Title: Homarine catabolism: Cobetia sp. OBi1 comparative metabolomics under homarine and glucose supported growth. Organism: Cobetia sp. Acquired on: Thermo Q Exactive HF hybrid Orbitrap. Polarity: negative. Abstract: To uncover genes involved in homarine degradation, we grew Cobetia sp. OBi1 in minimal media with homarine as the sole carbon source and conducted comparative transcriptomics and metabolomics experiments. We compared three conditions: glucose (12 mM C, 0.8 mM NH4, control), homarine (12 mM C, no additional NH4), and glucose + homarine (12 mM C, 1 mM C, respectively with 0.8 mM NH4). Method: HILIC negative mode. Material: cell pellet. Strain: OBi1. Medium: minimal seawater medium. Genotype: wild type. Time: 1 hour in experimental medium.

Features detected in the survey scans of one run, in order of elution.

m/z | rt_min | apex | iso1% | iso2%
148.112 | 21.58 | 7.7e4 | - | -
157.011 | 21.58 | 7.2e4 | - | -
123.030 | 21.58 | 4.2e4 | - | -
165.041 | 21.58 | 4.0e4 | - | -
145.013 | 21.58 | 3.3e4 | - | -
174.946 | 21.58 | 3.1e4 | - | -
61.998 | 21.60 | 8.7e4 | - | -
61.036 | 21.60 | 5.8e4 | - | -
249.970 | 21.60 | 2.9e4 | - | -
129.018 | 21.60 | 2.7e4 | - | -
164.065 | 21.62 | 3.3e4 | - | -
169.051 | 21.62 | 2.8e4 | - | -
61.004 | 21.64 | 3.8e4 | - | -
182.057 | 21.65 | 3.9e4 | - | -
124.039 | 21.65 | 3.5e4 | - | -
167.046 | 21.65 | 3.0e4 | - | -
243.100 | 21.65 | 2.8e4 | - | -
139.975 | 21.67 | 2.9e4 | - | -
286.923 | 21.67 | 2.8e4 | - | -
98.966 | 21.69 | 9.6e4 | - | -
125.071 | 21.69 | 3.1e4 | - | -
61.004 | 21.71 | 4.6e4 | - | -
227.112 | 21.71 | 3.9e4 | - | -
310.878 | 21.71 | 3.4e4 | - | -
157.086 | 21.71 | 2.9e4 | - | -
118.950 | 21.71 | 2.9e4 | - | -
102.055 | 21.74 | 8.3e4 | - | -
153.030 | 21.74 | 4.5e4 | - | -
107.024 | 21.76 | 2.5e5 | - | -
119.024 | 21.76 | 1.0e5 | - | -
126.030 | 21.76 | 5.2e4 | - | -
149.035 | 21.76 | 2.9e4 | - | -
61.027 | 21.79 | 3.4e4 | - | -
183.004 | 21.79 | 3.1e4 | - | -
149.046 | 21.81 | 1.5e5 | - | -
120.019 | 21.81 | 8.6e4 | - | -
157.011 | 21.81 | 7.5e4 | - | -
104.024 | 21.81 | 6.9e4 | - | -
61.036 | 21.84 | 3.7e4 | - | -
262.907 | 21.84 | 3.7e4 | - | -
